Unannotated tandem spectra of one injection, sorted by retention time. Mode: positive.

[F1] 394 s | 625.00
m/z (Th) | RelativeIntensity
----- | -----
149.0236 | 43
207.0657 | 59
229.0474 | 20
265.1077 | 60
315.1131 | 31
453.1161 | 12
461.1420 | 100
462.1455 | 21
569.1263 | 77
570.1295 | 21

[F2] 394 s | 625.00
m/z (Th) | RelativeIntensity
----- | -----
149.0237 | 46
207.0656 | 64
229.0476 | 24
265.1075 | 62
315.1134 | 26
453.1157 | 16
461.1421 | 100
462.1456 | 21
569.1271 | 92
570.1301 | 24

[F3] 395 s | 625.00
m/z (Th) | RelativeIntensity
----- | -----
149.0238 | 42
207.0660 | 58
229.0479 | 20
265.1078 | 64
423.3625 | 26
453.1162 | 17
461.1421 | 100
462.1457 | 21
569.1269 | 65
570.1304 | 17

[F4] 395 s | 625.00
m/z (Th) | RelativeIntensity
----- | -----
145.0500 | 16
149.0237 | 35
207.0656 | 46
229.0476 | 13
265.1078 | 61
423.3625 | 26
453.1157 | 14
461.1423 | 100
462.1458 | 21
569.1273 | 33

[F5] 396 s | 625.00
m/z (Th) | RelativeIntensity
----- | -----
145.0503 | 13
149.0237 | 31
207.0657 | 41
265.1075 | 60
423.3625 | 20
453.1158 | 11
461.1420 | 100
462.1455 | 22
569.1268 | 15
620.4244 | 12

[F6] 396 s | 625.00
m/z (Th) | RelativeIntensity
----- | -----
149.0237 | 29
207.0654 | 38
265.1076 | 61
266.1113 | 9
423.3622 | 14
425.1573 | 10
453.1157 | 9
461.1420 | 100
462.1457 | 22
620.4246 | 9

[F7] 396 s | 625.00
m/z (Th) | RelativeIntensity
----- | -----
149.0237 | 28
189.0556 | 8
207.0658 | 37
265.1077 | 59
266.1110 | 9
282.2248 | 12
425.1579 | 14
453.1168 | 8
461.1424 | 100
462.1460 | 21

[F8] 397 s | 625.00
m/z (Th) | RelativeIntensity
----- | -----
149.0237 | 31
189.0559 | 8
207.0660 | 41
265.1078 | 59
266.1115 | 9
282.2237 | 13
425.1583 | 20
453.1168 | 10
461.1424 | 100
462.1463 | 21

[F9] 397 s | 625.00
m/z (Th) | RelativeIntensity
----- | -----
149.0238 | 39
189.0556 | 9
207.0659 | 46
229.0478 | 12
265.1078 | 63
282.2229 | 12
425.1578 | 30
453.1161 | 14
461.1422 | 100
462.1462 | 21

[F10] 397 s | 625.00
m/z (Th) | RelativeIntensity
----- | -----
149.0239 | 44
207.0660 | 51
229.0480 | 16
265.1078 | 63
281.1293 | 25
425.1580 | 42
453.1162 | 15
461.1423 | 100
462.1462 | 22
620.4249 | 14

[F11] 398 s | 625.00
m/z (Th) | RelativeIntensity
----- | -----
149.0238 | 44
207.0658 | 54
229.0476 | 14
265.1078 | 63
281.1293 | 42
425.1581 | 47
461.1422 | 100
462.1460 | 21
512.2507 | 25
620.4244 | 28

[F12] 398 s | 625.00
m/z (Th) | RelativeIntensity
----- | -----
149.0236 | 43
207.0657 | 48
265.1077 | 63
266.1927 | 13
281.1289 | 40
425.1585 | 34
461.1421 | 100
462.1459 | 22
512.2510 | 23
620.4253 | 26

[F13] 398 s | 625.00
m/z (Th) | RelativeIntensity
----- | -----
149.0239 | 37
207.0660 | 43
265.1079 | 62
281.1290 | 24
403.0999 | 12
425.1580 | 20
461.1421 | 100
462.1456 | 21
512.2507 | 15
620.4247 | 16

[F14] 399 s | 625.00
m/z (Th) | RelativeIntensity
----- | -----
149.0238 | 35
157.1008 | 12
163.0575 | 13
207.0656 | 41
265.1076 | 60
281.1287 | 12
425.1588 | 11
461.1421 | 100
462.1456 | 20
507.3400 | 13

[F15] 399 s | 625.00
m/z (Th) | RelativeIntensity
----- | -----
149.0240 | 38
157.1011 | 25
162.0500 | 21
163.0574 | 28
177.0727 | 23
207.0658 | 42
265.1077 | 62
283.0973 | 26
461.1418 | 100
462.1456 | 21

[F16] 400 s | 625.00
m/z (Th) | RelativeIntensity
----- | -----
149.0242 | 40
157.1013 | 46
162.0498 | 37
163.0575 | 52
177.0721 | 41
207.0658 | 46
265.1076 | 65
283.0973 | 60
453.3368 | 48
461.1425 | 100

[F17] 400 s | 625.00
m/z (Th) | RelativeIntensity
----- | -----
147.0267 | 40
157.1013 | 55
161.0426 | 41
162.0496 | 46
163.0574 | 65
177.0716 | 54
265.1076 | 56
283.0970 | 100
453.3365 | 61
461.1418 | 76

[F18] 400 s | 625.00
m/z (Th) | RelativeIntensity
----- | -----
147.0265 | 37
157.1013 | 52
161.0426 | 40
162.0496 | 43
163.0575 | 60
177.0710 | 55
208.1124 | 40
283.0969 | 100
407.1112 | 67
453.3364 | 43

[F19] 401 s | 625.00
m/z (Th) | RelativeIntensity
----- | -----
147.0266 | 47
148.0339 | 40
157.1013 | 62
161.0426 | 47
162.0496 | 53
163.0574 | 71
177.0715 | 62
208.1125 | 37
283.0966 | 99
407.1113 | 100

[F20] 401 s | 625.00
m/z (Th) | RelativeIntensity
----- | -----
147.0266 | 33
148.0343 | 31
157.1015 | 44
161.0427 | 35
162.0497 | 39
163.0575 | 50
177.0725 | 42
220.9732 | 30
283.0972 | 52
407.1113 | 100

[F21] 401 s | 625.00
m/z (Th) | RelativeIntensity
----- | -----
147.0270 | 31
148.0341 | 25
157.1016 | 42
161.0426 | 31
162.0500 | 35
163.0576 | 45
172.1246 | 23
177.0731 | 36
220.9732 | 30
407.1115 | 100

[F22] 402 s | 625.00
m/z (Th) | RelativeIntensity
----- | -----
147.0266 | 24
148.0340 | 23
157.1015 | 34
161.0426 | 26
162.0496 | 30
163.0577 | 38
177.0732 | 31
220.9732 | 31
401.0959 | 23
407.1116 | 100

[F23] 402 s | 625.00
m/z (Th) | RelativeIntensity
----- | -----
149.0243 | 17
157.1011 | 25
162.0499 | 20
163.0578 | 27
177.0733 | 22
207.0655 | 26
220.9731 | 26
325.0331 | 21
401.0952 | 26
407.1111 | 100

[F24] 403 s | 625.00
m/z (Th) | RelativeIntensity
----- | -----
149.0238 | 20
207.0657 | 32
220.9729 | 25
265.1074 | 18
325.0331 | 20
401.0948 | 28
407.1113 | 100
408.1143 | 16
447.2927 | 25
569.1271 | 19

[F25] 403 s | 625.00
m/z (Th) | RelativeIntensity
----- | -----
149.0235 | 22
207.0659 | 36
220.9730 | 20
265.1079 | 22
325.0331 | 20
401.0951 | 30
407.1113 | 100
408.1149 | 16
447.2928 | 36
569.1278 | 18

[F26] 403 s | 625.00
m/z (Th) | RelativeIntensity
----- | -----
149.0239 | 24
207.0657 | 36
220.9734 | 15
265.1077 | 24
272.2374 | 15
325.0334 | 21
401.0949 | 27
407.1115 | 100
408.1147 | 16
447.2932 | 48

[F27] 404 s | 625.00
m/z (Th) | RelativeIntensity
----- | -----
149.0238 | 30
207.0659 | 40
265.1080 | 29
268.2077 | 19
272.2378 | 16
325.0335 | 19
401.0948 | 25
407.1119 | 100
447.2933 | 65
502.2062 | 17

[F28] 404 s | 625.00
m/z (Th) | RelativeIntensity
----- | -----
149.0235 | 36
207.0658 | 48
229.0479 | 19
265.1078 | 38
268.2067 | 36
272.2377 | 23
401.0943 | 20
407.1115 | 100
447.2931 | 86
502.2057 | 23

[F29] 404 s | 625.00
m/z (Th) | RelativeIntensity
----- | -----
149.0238 | 37
207.0661 | 61
265.1080 | 50
268.2070 | 47
272.2379 | 31
287.1735 | 37
349.1364 | 35
355.1528 | 39
407.1115 | 69
447.2936 | 100

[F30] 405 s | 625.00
m/z (Th) | RelativeIntensity
----- | -----
149.0236 | 38
207.0657 | 63
265.1073 | 48
268.2065 | 44
272.2382 | 35
287.1739 | 82
349.1364 | 51
355.1531 | 64
407.1119 | 37
447.2929 | 100

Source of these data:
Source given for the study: cover crops
Material: root exudate
Setting: hydroponic
Method: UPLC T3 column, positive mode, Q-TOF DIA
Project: CoverCrop RootExudates LCMS/MS DIA
Tags: cover crops, root exudates
